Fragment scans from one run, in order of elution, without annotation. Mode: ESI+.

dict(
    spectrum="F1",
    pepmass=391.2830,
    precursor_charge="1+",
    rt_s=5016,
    ms2={113.1089: 327, 148.9715: 988, 166.9576: 200, 261.0356: 219, 279.1003: 1000, 373.3326: 55}
)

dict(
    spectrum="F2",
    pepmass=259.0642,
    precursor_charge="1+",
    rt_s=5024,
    ms2={90.0953: 283, 97.0625: 100, 139.1313: 125, 185.1010: 88, 199.1969: 384, 203.1182: 125, 213.1250: 337, 215.2088: 164, 216.2510: 184, 217.0359: 637, 223.1963: 113, 226.1605: 96, 240.1205: 115, 241.2125: 1000}
)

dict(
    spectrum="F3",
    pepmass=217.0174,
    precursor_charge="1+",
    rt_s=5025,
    ms2={76.0599: 98, 129.0740: 64, 132.9826: 88, 155.0208: 487, 155.8768: 236, 157.1348: 889, 158.2052: 58, 173.1996: 255, 176.0968: 144, 199.1356: 1000, 200.0651: 452}
)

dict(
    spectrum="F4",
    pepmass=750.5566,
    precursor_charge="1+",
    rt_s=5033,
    ms2={361.3998: 348, 364.3448: 754, 365.4398: 414, 390.3328: 747, 609.6184: 1000, 652.6310: 408, 665.4141: 431, 689.9562: 285, 690.7572: 182, 691.8330: 158, 705.6417: 187, 707.6042: 430, 732.7148: 515, 733.6735: 399}
)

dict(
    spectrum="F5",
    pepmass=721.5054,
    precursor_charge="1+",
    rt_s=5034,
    ms2={313.1718: 212, 395.4852: 196, 421.3531: 201, 433.4006: 203, 533.1110: 261, 580.6006: 201, 589.5093: 210, 623.6556: 356, 633.4095: 294, 647.5961: 378, 661.4515: 1000, 663.3002: 259, 702.9664: 601, 703.9114: 421}
)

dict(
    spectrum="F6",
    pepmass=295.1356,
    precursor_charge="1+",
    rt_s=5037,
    ms2={149.0858: 56, 159.1107: 48, 169.0525: 51, 179.1997: 124, 193.1388: 54, 207.0984: 209, 211.1485: 62, 235.1878: 223, 237.2272: 242, 249.0883: 113, 259.2782: 100, 263.2456: 74, 277.1937: 1000, 278.2333: 236}
)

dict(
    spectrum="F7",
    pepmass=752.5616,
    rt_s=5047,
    ms2={361.3305: 359, 364.3395: 551, 389.4041: 297, 392.2936: 1000, 654.1688: 172, 654.7732: 163, 667.3032: 163, 689.7236: 137, 691.6838: 117, 692.4974: 229, 693.6887: 223, 709.5148: 398, 734.5985: 483, 735.4028: 185}
)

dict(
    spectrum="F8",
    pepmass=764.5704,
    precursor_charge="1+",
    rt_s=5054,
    ms2={623.5344: 1000, 705.8217: 65, 746.5621: 72, 747.5563: 67}
)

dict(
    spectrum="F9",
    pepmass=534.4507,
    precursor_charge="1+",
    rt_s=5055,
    ms2={388.8390: 141, 439.3059: 158, 449.1016: 330, 457.3578: 173, 474.2168: 492, 475.1278: 224, 476.3492: 481, 477.2968: 226, 489.4464: 164, 499.4159: 260, 516.4580: 1000, 517.3828: 645, 525.3434: 213, 526.0956: 158}
)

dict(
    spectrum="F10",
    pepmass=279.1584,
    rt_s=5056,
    ms2={125.0591: 462, 159.1092: 589, 167.0529: 653, 191.1417: 368, 201.0951: 602, 223.2380: 1000, 235.1642: 312}
)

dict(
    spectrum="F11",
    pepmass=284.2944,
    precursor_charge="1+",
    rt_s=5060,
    ms2={248.2433: 503, 249.2974: 127, 266.2152: 1000, 267.2325: 230}
)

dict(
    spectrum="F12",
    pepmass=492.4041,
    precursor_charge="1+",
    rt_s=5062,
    ms2={270.2863: 149, 404.3786: 85, 407.2547: 49, 432.2550: 137, 434.4403: 41, 435.2391: 50, 447.3081: 1000, 474.4096: 290, 475.2514: 78}
)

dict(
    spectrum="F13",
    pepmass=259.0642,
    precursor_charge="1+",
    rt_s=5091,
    ms2={89.9883: 140, 157.0926: 91, 163.0897: 94, 175.1131: 246, 185.1269: 197, 199.0316: 265, 201.2144: 96, 213.1704: 400, 215.2000: 180, 217.0155: 345, 223.1866: 70, 240.2264: 280, 241.1393: 1000, 242.0049: 156}
)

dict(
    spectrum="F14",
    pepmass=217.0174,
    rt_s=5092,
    ms2={129.1209: 43, 133.0698: 160, 135.0958: 84, 143.1598: 163, 155.0634: 496, 157.1058: 1000, 158.1619: 56, 172.2120: 133, 173.0539: 171, 175.0277: 518, 181.1943: 69, 199.0475: 869, 200.0288: 56}
)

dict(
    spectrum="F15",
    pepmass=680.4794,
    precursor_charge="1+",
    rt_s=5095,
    ms2={399.0041: 128, 433.9970: 161, 494.1157: 197, 558.5385: 116, 594.9497: 294, 598.2014: 114, 606.4526: 164, 619.2889: 125, 620.3383: 301, 622.3245: 173, 624.4351: 287, 661.5847: 168, 662.5520: 1000, 663.5976: 504}
)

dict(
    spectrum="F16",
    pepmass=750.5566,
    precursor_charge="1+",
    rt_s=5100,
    ms2={364.3038: 532, 365.3402: 441, 366.1974: 192, 387.3357: 205, 390.3010: 1000, 609.5234: 764, 652.5945: 326, 665.3723: 486, 690.4248: 577, 691.6709: 231, 707.5912: 677, 714.8003: 264, 731.8700: 191, 732.5350: 871}
)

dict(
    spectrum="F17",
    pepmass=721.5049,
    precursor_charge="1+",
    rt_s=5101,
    ms2={385.2999: 114, 531.4013: 139, 580.6652: 141, 595.2166: 108, 623.7108: 199, 636.2535: 204, 637.1127: 115, 647.4885: 216, 661.4934: 282, 662.3735: 140, 663.3053: 170, 685.4550: 140, 703.4429: 1000, 704.4133: 108}
)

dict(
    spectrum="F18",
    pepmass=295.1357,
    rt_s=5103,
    ms2={123.1331: 81, 179.0930: 59, 181.0993: 47, 193.0577: 70, 207.0164: 191, 235.0840: 130, 236.0677: 72, 237.1022: 117, 249.1022: 106, 251.2097: 62, 253.2507: 60, 259.0274: 55, 277.1404: 1000, 278.2461: 156}
)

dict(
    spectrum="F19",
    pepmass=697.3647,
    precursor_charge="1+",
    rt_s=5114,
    ms2={311.2112: 241, 312.3560: 86, 323.2959: 117, 573.6168: 62, 577.5564: 124, 599.5455: 1000, 611.9915: 91, 613.0117: 80, 636.7314: 72, 638.6155: 67, 639.6055: 107, 678.7881: 117, 679.5792: 211, 680.4579: 269}
)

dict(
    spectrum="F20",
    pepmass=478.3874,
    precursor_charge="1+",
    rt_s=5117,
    ms2={249.1233: 263, 333.1443: 258, 359.1850: 279, 379.3460: 294, 391.1694: 260, 393.1713: 498, 396.1063: 296, 418.0703: 495, 419.2149: 268, 421.2038: 497, 433.1838: 392, 434.3226: 359, 460.3647: 1000, 461.3257: 573}
)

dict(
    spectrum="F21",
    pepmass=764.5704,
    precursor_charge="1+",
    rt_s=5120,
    ms2={184.0032: 54, 623.5449: 1000, 704.4205: 61, 705.7976: 54, 706.8108: 56, 747.0275: 56, 747.7330: 49}
)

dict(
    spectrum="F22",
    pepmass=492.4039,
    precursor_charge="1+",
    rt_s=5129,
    ms2={270.3112: 125, 404.3055: 66, 407.1290: 76, 432.3405: 107, 434.2330: 103, 447.3287: 1000, 448.2556: 41, 474.3459: 287, 475.3040: 171}
)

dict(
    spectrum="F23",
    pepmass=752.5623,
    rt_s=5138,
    ms2={361.3138: 395, 364.2553: 504, 389.3606: 274, 392.3403: 1000, 654.6326: 175, 667.3333: 243, 678.5936: 113, 691.7533: 207, 692.6643: 248, 693.8485: 177, 707.9901: 149, 709.6487: 412, 734.7126: 500, 735.6940: 169}
)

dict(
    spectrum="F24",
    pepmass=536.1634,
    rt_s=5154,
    ms2={149.0446: 401, 167.0550: 132, 221.0840: 89, 223.0636: 71, 239.0952: 43, 281.0505: 646, 299.0612: 1000, 341.0175: 58, 344.9753: 140, 359.0283: 163, 415.0355: 545, 476.8706: 47, 503.1073: 106}
)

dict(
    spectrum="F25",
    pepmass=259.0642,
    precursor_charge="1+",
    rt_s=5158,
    ms2={135.0105: 195, 147.1801: 139, 149.1373: 146, 156.9501: 276, 175.1745: 393, 198.1527: 126, 199.1735: 623, 213.1532: 465, 215.1203: 512, 217.0441: 733, 230.1777: 399, 231.1814: 216, 240.2245: 635, 241.1066: 1000}
)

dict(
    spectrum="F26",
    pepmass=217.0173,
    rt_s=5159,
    ms2={82.9921: 44, 109.1345: 103, 110.9733: 158, 114.0698: 81, 143.1621: 157, 147.1397: 68, 155.0409: 1000, 157.0889: 766, 157.9360: 128, 159.0261: 129, 173.1485: 832, 174.9218: 271, 181.1541: 98, 199.1283: 449}
)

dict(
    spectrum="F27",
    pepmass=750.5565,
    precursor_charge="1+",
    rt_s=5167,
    ms2={364.3293: 508, 365.3306: 293, 387.2490: 208, 390.2890: 516, 609.5812: 1000, 651.5961: 222, 652.6815: 361, 665.1470: 407, 690.4683: 573, 692.7947: 201, 705.5109: 250, 707.6084: 322, 731.8625: 148, 732.6698: 787}
)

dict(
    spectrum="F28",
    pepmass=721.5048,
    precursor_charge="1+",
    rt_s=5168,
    ms2={461.3098: 252, 489.5964: 364, 533.3136: 537, 575.6302: 310, 623.7275: 760, 633.5134: 393, 636.2320: 253, 661.0066: 251, 661.6132: 807, 677.6270: 304, 684.4073: 310, 685.5076: 368, 702.5728: 297, 703.6151: 1000}
)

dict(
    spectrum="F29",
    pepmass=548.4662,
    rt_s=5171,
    ms2={305.1231: 242, 341.3939: 119, 413.2390: 89, 435.3375: 109, 436.5174: 89, 463.2512: 150, 475.5147: 527, 488.2261: 252, 489.3668: 199, 490.4325: 102, 504.4070: 125, 530.4881: 969, 531.3436: 1000, 540.0962: 456}
)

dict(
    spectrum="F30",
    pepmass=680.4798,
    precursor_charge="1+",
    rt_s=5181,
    ms2={423.3842: 140, 432.4074: 130, 522.5978: 125, 527.2595: 140, 531.4013: 128, 547.7082: 173, 591.2392: 165, 595.4345: 165, 620.2681: 246, 624.4667: 550, 647.5162: 170, 653.1465: 144, 662.3964: 1000, 663.4600: 563}
)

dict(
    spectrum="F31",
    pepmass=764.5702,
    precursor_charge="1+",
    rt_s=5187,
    ms2={623.5687: 1000, 704.4760: 56, 707.0112: 79, 746.5259: 92, 747.7773: 45}
)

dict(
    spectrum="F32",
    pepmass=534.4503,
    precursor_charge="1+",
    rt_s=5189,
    ms2={328.2634: 124, 390.3537: 126, 449.0600: 237, 452.4217: 225, 460.3927: 264, 474.2257: 460, 475.1829: 166, 476.3775: 308, 488.5076: 190, 491.2545: 246, 499.3955: 127, 516.5574: 826, 517.3314: 1000, 525.9879: 215}
)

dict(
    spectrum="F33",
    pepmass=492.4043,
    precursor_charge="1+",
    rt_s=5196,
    ms2={270.3158: 92, 360.3437: 42, 404.6971: 67, 407.1144: 102, 408.1981: 41, 410.2542: 42, 432.3858: 152, 433.2565: 40, 434.2559: 65, 447.3215: 1000, 456.3975: 75, 457.3276: 53, 474.3649: 312, 475.4013: 129}
)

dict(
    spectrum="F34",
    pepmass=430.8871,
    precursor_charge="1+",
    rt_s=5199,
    ms2={208.8824: 109, 210.9512: 48, 311.3480: 64, 318.9201: 539, 320.9017: 1000, 412.4062: 41, 413.3501: 40}
)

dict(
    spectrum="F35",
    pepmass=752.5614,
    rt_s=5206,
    ms2={361.3167: 375, 364.1879: 606, 389.3627: 265, 392.2285: 1000, 611.6492: 216, 654.6449: 229, 667.3076: 180, 691.6888: 145, 692.6632: 254, 693.5149: 154, 709.6498: 421, 716.2708: 114, 734.0560: 206, 734.8007: 535}
)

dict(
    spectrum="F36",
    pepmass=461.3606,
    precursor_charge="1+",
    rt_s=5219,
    ms2={99.1164: 150, 141.1196: 241, 155.0498: 155, 289.2101: 387, 303.1871: 406, 325.1904: 149, 387.3238: 161, 389.2569: 127, 401.2051: 327, 403.1839: 235, 405.3045: 255, 443.3899: 1000, 444.3198: 282, 452.6554: 186}
)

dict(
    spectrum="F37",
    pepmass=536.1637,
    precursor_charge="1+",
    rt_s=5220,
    ms2={149.0445: 634, 167.0551: 184, 221.0839: 118, 223.0626: 70, 225.0425: 66, 239.0944: 46, 281.0504: 571, 299.0610: 1000, 341.0164: 70, 344.9753: 356, 359.0276: 137, 415.0348: 168, 417.8527: 58}
)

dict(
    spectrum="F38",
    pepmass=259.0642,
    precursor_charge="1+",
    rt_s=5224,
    ms2={101.1194: 116, 157.0418: 93, 161.0049: 101, 163.1431: 158, 174.0076: 112, 199.1167: 80, 211.1011: 155, 217.0465: 337, 230.2888: 82, 230.9082: 228, 232.1265: 99, 240.1745: 353, 241.2254: 1000, 242.0148: 156}
)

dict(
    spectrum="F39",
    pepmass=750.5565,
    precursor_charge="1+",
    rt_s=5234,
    ms2={364.3364: 227, 365.1912: 291, 390.3055: 831, 609.6378: 508, 615.3607: 199, 651.6594: 438, 652.5610: 431, 662.5433: 205, 665.4973: 262, 676.5088: 250, 690.5404: 299, 707.6180: 543, 731.6946: 333, 732.6180: 1000}
)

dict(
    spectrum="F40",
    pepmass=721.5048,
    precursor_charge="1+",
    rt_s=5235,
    ms2={185.0728: 212, 557.1865: 222, 559.2332: 230, 594.6046: 297, 619.5221: 233, 623.5484: 498, 633.6150: 436, 636.5642: 331, 639.2317: 392, 661.5531: 1000, 663.5422: 536, 702.8711: 567, 703.6959: 945, 709.8887: 215}
)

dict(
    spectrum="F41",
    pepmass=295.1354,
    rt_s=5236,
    ms2={123.0553: 58, 165.0851: 65, 177.1324: 95, 179.1585: 75, 181.1785: 61, 207.1956: 95, 221.2380: 88, 235.1524: 60, 237.1938: 145, 249.2412: 118, 259.2301: 56, 267.1777: 48, 277.2641: 1000}
)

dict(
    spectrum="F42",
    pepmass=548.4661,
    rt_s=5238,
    ms2={264.2026: 272, 305.1598: 182, 341.3300: 118, 413.0551: 103, 436.3254: 109, 475.5042: 335, 488.4048: 199, 489.2899: 214, 490.2932: 134, 505.2388: 93, 513.4481: 136, 530.4736: 1000, 531.4017: 612, 540.0824: 350}
)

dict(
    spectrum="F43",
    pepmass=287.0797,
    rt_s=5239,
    ms2={104.9501: 78, 154.9293: 92, 177.0076: 1000, 187.1135: 53, 197.2144: 61, 213.1600: 49, 227.1733: 103, 241.2471: 93, 243.0949: 46, 269.2059: 215, 270.2536: 40}
)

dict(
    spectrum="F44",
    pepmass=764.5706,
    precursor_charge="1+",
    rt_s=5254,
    ms2={184.0474: 46, 579.5245: 55, 623.5383: 1000, 679.1945: 54, 706.0208: 73, 707.0297: 73, 746.5988: 64, 747.5763: 53}
)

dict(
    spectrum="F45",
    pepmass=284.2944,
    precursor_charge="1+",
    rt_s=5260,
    ms2={171.1024: 11, 185.1432: 22, 213.1755: 15, 248.2026: 182, 249.2102: 56, 266.2559: 270, 267.3060: 73, 284.2916: 1000}
)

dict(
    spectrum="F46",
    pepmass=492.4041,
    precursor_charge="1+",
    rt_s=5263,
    ms2={125.1312: 60, 270.2143: 150, 328.0801: 53, 404.3115: 85, 407.0545: 142, 411.1104: 64, 432.3013: 318, 433.9071: 72, 447.3589: 1000, 450.2449: 62, 456.3319: 61, 474.4009: 366, 475.4175: 133, 483.9290: 90}
)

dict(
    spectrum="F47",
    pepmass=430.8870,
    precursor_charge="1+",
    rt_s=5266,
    ms2={208.9530: 96, 311.3076: 62, 318.8816: 479, 320.8827: 1000, 413.3409: 49}
)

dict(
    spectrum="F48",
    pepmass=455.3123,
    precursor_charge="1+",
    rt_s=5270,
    ms2={108.9038: 62, 123.0411: 76, 181.0835: 50, 209.0776: 95, 218.9891: 145, 223.0945: 52, 302.9312: 126, 315.1571: 89, 325.1617: 50, 329.1706: 90, 344.9775: 111, 370.8725: 55, 381.1868: 78, 455.3102: 1000}
)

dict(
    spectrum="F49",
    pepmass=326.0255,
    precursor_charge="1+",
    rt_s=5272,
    ms2={223.9775: 60, 224.9783: 300, 266.0049: 414, 266.9890: 1000}
)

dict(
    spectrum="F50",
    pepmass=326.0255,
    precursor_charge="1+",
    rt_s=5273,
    ms2={108.0238: 93, 189.9371: 84, 193.2203: 49, 203.2098: 46, 220.2360: 48, 240.9919: 42, 252.0956: 41, 266.0094: 1000, 267.1855: 281, 268.0090: 113, 298.2973: 95, 308.3101: 274, 309.3474: 74}
)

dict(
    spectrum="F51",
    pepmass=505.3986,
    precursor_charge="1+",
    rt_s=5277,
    ms2={285.1099: 92, 375.2107: 101, 389.1653: 99, 390.0357: 90, 403.2942: 174, 417.3783: 235, 423.2090: 116, 443.4324: 106, 445.4649: 348, 447.3190: 179, 461.3645: 193, 487.4997: 1000, 488.6974: 140, 497.0888: 94}
)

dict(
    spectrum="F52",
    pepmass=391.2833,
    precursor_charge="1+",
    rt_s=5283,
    ms2={113.0649: 330, 148.9695: 934, 166.9799: 187, 261.1095: 203, 279.1240: 1000, 373.3951: 54}
)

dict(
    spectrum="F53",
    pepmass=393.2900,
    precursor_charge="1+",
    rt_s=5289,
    ms2={221.2003: 126, 229.1646: 114, 261.2277: 225, 279.2264: 114, 283.0572: 143, 286.9039: 107, 305.3347: 147, 308.0701: 121, 311.2678: 118, 333.2409: 643, 335.1092: 201, 351.1472: 229, 375.2294: 1000, 376.1434: 222}
)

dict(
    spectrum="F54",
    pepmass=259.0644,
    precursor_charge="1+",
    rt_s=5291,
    ms2={156.9234: 356, 173.8087: 391, 176.9614: 173, 198.2334: 194, 199.1377: 346, 201.1356: 153, 202.9446: 278, 213.2078: 858, 216.9076: 1000, 223.2565: 228, 229.1371: 137, 240.1450: 255, 241.1709: 704, 242.2088: 291}
)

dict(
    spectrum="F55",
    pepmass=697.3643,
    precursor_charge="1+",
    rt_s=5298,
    ms2={311.3036: 385, 323.3695: 93, 339.9636: 67, 509.3506: 100, 573.6498: 86, 577.7526: 211, 591.2293: 62, 599.6359: 1000, 612.0698: 83, 637.2295: 212, 653.2170: 81, 678.7471: 105, 679.6562: 209, 680.4820: 286}
)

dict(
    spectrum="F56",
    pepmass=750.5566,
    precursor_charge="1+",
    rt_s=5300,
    ms2={364.2748: 342, 365.2544: 230, 390.1932: 1000, 609.6711: 799, 651.6962: 335, 652.7332: 378, 665.2650: 460, 690.3511: 635, 691.0819: 231, 692.2219: 181, 707.6700: 383, 711.3512: 250, 732.1166: 400, 732.8268: 699}
)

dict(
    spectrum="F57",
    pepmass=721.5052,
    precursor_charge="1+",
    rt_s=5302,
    ms2={371.1990: 251, 573.4287: 281, 580.4682: 491, 591.4529: 274, 595.4513: 276, 623.6975: 488, 633.5677: 407, 636.2381: 1000, 647.5879: 441, 661.5535: 897, 663.0764: 311, 685.8672: 311, 686.5546: 284, 703.7539: 590}
)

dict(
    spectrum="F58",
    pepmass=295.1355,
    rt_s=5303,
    ms2={123.0303: 54, 141.1171: 55, 179.1364: 42, 181.0818: 95, 207.1181: 130, 221.1459: 40, 235.0938: 112, 237.2104: 141, 249.2289: 62, 252.8910: 81, 259.3038: 113, 277.2770: 1000, 278.2366: 108}
)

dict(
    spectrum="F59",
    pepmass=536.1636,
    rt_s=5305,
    ms2={149.0445: 451, 167.0550: 151, 221.0839: 109, 223.0627: 96, 239.0947: 41, 281.0504: 674, 299.0610: 1000, 341.0170: 81, 344.9752: 134, 359.0280: 167, 415.0351: 554, 476.8680: 82, 503.1045: 87}
)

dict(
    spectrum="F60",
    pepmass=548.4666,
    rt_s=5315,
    ms2={264.2179: 433, 305.1808: 221, 341.2700: 128, 418.2362: 116, 464.2234: 136, 467.2236: 106, 475.5139: 455, 488.3810: 344, 489.3078: 278, 490.0557: 200, 491.0881: 115, 530.6124: 1000, 531.4303: 779, 540.1163: 632}
)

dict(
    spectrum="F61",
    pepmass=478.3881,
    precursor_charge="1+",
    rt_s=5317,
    ms2={277.1078: 55, 327.1552: 87, 335.2144: 53, 378.3282: 66, 390.1727: 79, 393.1174: 160, 416.0333: 52, 418.3531: 229, 419.2141: 53, 420.3955: 140, 435.2441: 95, 460.4521: 345, 461.3513: 256, 478.3921: 1000}
)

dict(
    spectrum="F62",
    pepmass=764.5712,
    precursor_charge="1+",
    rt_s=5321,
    ms2={184.0603: 40, 579.6196: 64, 623.5518: 1000, 665.5232: 41, 679.4164: 42, 680.2706: 43, 703.6499: 41, 704.7091: 52, 706.9777: 87, 746.0375: 51, 746.6926: 124, 747.5637: 51}
)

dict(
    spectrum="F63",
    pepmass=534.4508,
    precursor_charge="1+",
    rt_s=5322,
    ms2={365.0885: 198, 414.2533: 296, 449.3735: 322, 450.0148: 233, 452.4120: 371, 453.1000: 200, 460.4432: 204, 474.3976: 902, 476.4247: 771, 492.0262: 302, 515.6795: 292, 516.6531: 1000, 517.3374: 811, 525.5805: 197}
)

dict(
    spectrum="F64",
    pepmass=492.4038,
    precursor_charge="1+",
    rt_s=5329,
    ms2={270.2640: 75, 338.7256: 48, 361.0323: 52, 404.3285: 95, 407.2171: 81, 408.1319: 50, 411.1496: 50, 432.3228: 121, 434.3000: 64, 447.3611: 1000, 456.1872: 51, 474.5050: 344, 475.5348: 151, 484.0020: 81}
)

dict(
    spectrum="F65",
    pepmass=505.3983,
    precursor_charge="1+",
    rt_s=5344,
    ms2={264.1451: 74, 341.2286: 74, 403.2376: 107, 405.4364: 74, 417.3625: 111, 420.3835: 76, 421.0599: 79, 431.1830: 117, 445.4771: 438, 447.3539: 166, 463.4458: 116, 469.3892: 114, 487.4254: 1000, 488.2434: 237}
)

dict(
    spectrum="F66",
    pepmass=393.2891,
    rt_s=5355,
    ms2={123.0664: 185, 135.0438: 114, 236.2651: 150, 241.0894: 138, 257.2149: 179, 275.0791: 163, 291.2567: 194, 311.2061: 126, 329.2816: 308, 331.2506: 160, 333.1784: 796, 335.2842: 355, 357.2826: 208, 375.2547: 1000}
)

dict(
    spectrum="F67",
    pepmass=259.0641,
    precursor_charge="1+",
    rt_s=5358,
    ms2={90.1124: 202, 121.0094: 155, 157.0762: 238, 171.0941: 167, 175.1685: 186, 177.1388: 151, 199.0942: 350, 213.1533: 766, 216.1306: 155, 217.0681: 890, 223.1083: 144, 240.0385: 334, 241.1719: 1000, 241.8051: 166}
)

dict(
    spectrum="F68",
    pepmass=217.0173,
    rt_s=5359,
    ms2={111.0640: 123, 132.9704: 67, 136.1047: 124, 155.1340: 242, 157.9325: 90, 173.1507: 521, 175.0270: 272, 182.2344: 100, 182.9950: 141, 184.0512: 48, 199.1172: 1000}
)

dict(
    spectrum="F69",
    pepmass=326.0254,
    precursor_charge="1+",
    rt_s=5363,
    ms2={223.9773: 61, 224.9783: 326, 266.0050: 417, 266.9890: 1000}
)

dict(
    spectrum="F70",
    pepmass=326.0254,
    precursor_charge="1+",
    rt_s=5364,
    ms2={180.1799: 86, 220.1158: 110, 239.1796: 58, 240.9151: 131, 243.9602: 75, 250.9818: 67, 265.9352: 1000, 266.9727: 198, 268.1587: 82, 280.1925: 114, 284.1386: 107, 291.2001: 59, 308.3512: 301, 309.2332: 95}
)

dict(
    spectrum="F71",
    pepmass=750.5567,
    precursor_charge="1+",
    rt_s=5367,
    ms2={361.3956: 203, 365.3894: 184, 390.2264: 464, 572.3459: 180, 609.5339: 529, 651.5376: 331, 652.5371: 346, 665.2570: 515, 676.5924: 252, 690.1843: 690, 692.0288: 217, 707.6287: 558, 732.5980: 1000, 733.6156: 190}
)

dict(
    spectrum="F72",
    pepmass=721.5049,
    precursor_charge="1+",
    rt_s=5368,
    ms2={434.8747: 325, 474.7952: 283, 489.4525: 300, 591.4569: 264, 623.5308: 436, 633.5697: 467, 636.3420: 279, 639.3678: 466, 647.6039: 416, 661.4336: 1000, 663.4453: 341, 677.4349: 345, 703.4714: 817, 704.7526: 395}
)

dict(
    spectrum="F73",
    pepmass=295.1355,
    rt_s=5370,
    ms2={123.1201: 117, 179.1746: 54, 181.0446: 59, 207.0357: 192, 209.0874: 52, 221.1124: 73, 235.1987: 312, 237.1480: 122, 249.2216: 58, 251.1137: 70, 253.2556: 63, 259.2049: 201, 277.1187: 1000, 278.2383: 219}
)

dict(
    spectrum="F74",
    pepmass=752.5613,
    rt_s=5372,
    ms2={361.2885: 317, 364.3183: 514, 389.3495: 270, 392.2390: 1000, 611.5393: 115, 654.6952: 139, 667.1139: 240, 691.7181: 153, 692.5234: 429, 693.7456: 150, 708.2959: 131, 709.4946: 231, 734.6219: 423, 735.5057: 399}
)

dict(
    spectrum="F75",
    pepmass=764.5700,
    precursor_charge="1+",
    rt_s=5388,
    ms2={579.6827: 41, 623.5375: 1000, 679.3201: 53, 704.4807: 67, 705.9861: 53, 706.9368: 68, 746.5131: 88, 747.5789: 58}
)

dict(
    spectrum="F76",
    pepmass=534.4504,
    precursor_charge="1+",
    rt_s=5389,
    ms2={312.2315: 104, 398.3011: 80, 404.2023: 73, 444.4829: 83, 449.2252: 314, 474.0221: 239, 475.1879: 283, 476.3662: 194, 488.3185: 93, 489.8465: 128, 516.5000: 730, 517.3347: 524, 525.7868: 151, 534.4551: 1000}
)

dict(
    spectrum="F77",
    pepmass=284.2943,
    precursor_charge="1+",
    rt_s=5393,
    ms2={248.2307: 507, 249.2157: 202, 266.2054: 1000, 267.2506: 321}
)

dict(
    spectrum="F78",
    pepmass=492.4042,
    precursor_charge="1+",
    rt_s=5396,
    ms2={282.3053: 77, 325.2222: 71, 368.1667: 66, 404.1606: 100, 407.3775: 84, 410.1265: 95, 429.2707: 136, 432.3000: 253, 434.1205: 80, 444.3489: 65, 447.4333: 1000, 463.5099: 84, 474.3437: 500, 475.4601: 166}
)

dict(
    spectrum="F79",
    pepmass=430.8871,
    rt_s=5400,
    ms2={208.9646: 125, 211.0338: 41, 311.3611: 58, 318.9248: 521, 320.9358: 1000, 343.0627: 53, 413.3079: 60}
)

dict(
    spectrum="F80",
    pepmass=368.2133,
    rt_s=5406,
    ms2={132.1127: 1000, 187.0367: 342, 238.2118: 113, 280.2439: 136, 283.2341: 138, 294.3006: 103, 307.3217: 278, 308.0919: 296, 309.2442: 192, 310.3165: 235, 326.2012: 118, 332.3272: 123, 350.3238: 773, 351.2537: 286}
)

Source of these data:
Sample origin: Mus musculus
MS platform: LTQ Orbitrap Velos
Material: brain cortex
Strain: C57BL/6J
Time: 1 days
Treatment: mock (PBS)
Method: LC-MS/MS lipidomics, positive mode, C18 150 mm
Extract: MPLEx chloroform/methanol, lipid phase
Project: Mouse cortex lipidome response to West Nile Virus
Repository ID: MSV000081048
